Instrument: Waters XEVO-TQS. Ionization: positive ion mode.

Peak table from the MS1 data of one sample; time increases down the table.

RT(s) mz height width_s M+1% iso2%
263 115.861 3.5e6 23 - -
263 140.439 3.3e6 13 - -
263 123.670 3.2e6 21 - -
263 97.556 3.1e6 15 - -
263 143.896 2.4e6 9 - -
264 199.388 3.1e6 27 - -
264 163.417 2.9e6 10 - -
264 133.975 2.8e6 9 - -
265 148.376 3.4e6 19 - -
265 143.576 3.3e6 13 - -
265 190.811 3.1e6 16 - -
265 140.695 2.9e6 8 - -
266 110.485 3.4e6 19 - -
266 184.347 3.2e6 11 - -
266 99.860 3.1e6 10 - -
266 226.782 2.9e6 11 - -
266 144.152 2.8e6 11 - -
266 172.954 2.7e6 11 - -
266 115.605 2.4e6 7 - -
267 149.784 3.2e6 5 - -
267 173.082 3.2e6 9 - -
268 181.275 2.8e6 7 - -
269 198.620 3.3e6 18 - -
269 96.404 2.8e6 6 - -
270 193.820 3.5e6 7 - -
270 144.600 3.4e6 8 - -
270 193.243 2.7e6 8 - -
270 156.825 2.2e6 6 - -
271 193.884 3.5e6 12 - -
271 164.249 3.2e6 8 - -
272 100.052 2.7e6 8 - -
273 61.201 3.5e6 28 - -
273 118.934 3.3e6 10 - -
273 149.656 3.0e6 10 - -
273 99.732 2.7e6 10 - -
274 149.976 3.0e6 12 - -
275 142.999 3.7e6 9 - -
275 150.104 3.7e6 29 - -
275 123.478 3.6e6 8 - -
275 96.276 2.8e6 22 - -
275 119.318 2.7e6 5 - -
276 282.531 3.4e6 15 - -
277 199.388 3.5e6 6 - -
277 98.196 3.0e6 15 - -
277 156.697 2.7e6 8 - -
277 198.684 2.6e6 6 - -
277 133.719 2.6e6 10 - -
277 129.750 2.5e6 7 - -
278 116.117 3.1e6 20 - -
278 129.878 3.1e6 13 - -
278 87.955 3.1e6 18 - -
278 58.449 3.0e6 6 - -
279 128.086 3.5e6 8 - -
279 121.302 3.2e6 15 - -
279 199.068 3.1e6 8 - -
280 198.812 3.3e6 40 - -
280 198.876 3.3e6 13 - -
280 117.461 3.1e6 24 - -
281 84.883 3.6e6 11 - -
281 144.536 3.3e6 25 - -
281 192.539 3.3e6 40 - -
281 177.370 3.1e6 15 - -
282 98.068 3.7e6 24 - -
282 143.639 3.6e6 12 - -
282 115.669 3.4e6 10 - -
282 144.024 3.1e6 16 - -
282 88.147 3.0e6 9 - -
282 133.783 2.8e6 15 - -
283 283.171 3.5e6 12 - -
283 227.038 3.4e6 7 - -
283 164.249 3.4e6 16 - -
283 282.659 3.3e6 36 - -
284 145.176 3.0e6 11 - -
284 103.956 2.8e6 9 - -
285 218.846 3.3e6 23 - -
285 144.088 3.1e6 10 - -
285 103.892 3.0e6 8 - -
285 159.961 2.5e6 13 - -
286 227.166 3.8e6 21 - -
286 144.600 3.7e6 28 - -
286 58.449 3.4e6 13 - -
286 87.379 2.7e6 13 - -
286 143.511 2.4e6 5 - -
287 143.896 3.7e6 37 - -
288 282.467 3.8e6 6 - -
288 84.819 3.6e6 8 - -
288 59.345 3.3e6 9 - -
288 198.940 3.2e6 16 - -
288 118.229 3.1e6 8 - -
288 119.126 3.0e6 9 - -
289 226.718 3.7e6 5 - -
289 282.595 3.5e6 30 - -
289 283.043 3.5e6 33 - -
289 181.275 3.4e6 15 - -
289 88.019 2.7e6 5 - -
289 87.891 2.6e6 9 - -
290 119.318 3.6e6 14 - -
290 163.353 3.6e6 28 - -
290 198.748 3.6e6 21 - -
290 145.048 3.2e6 15 - -
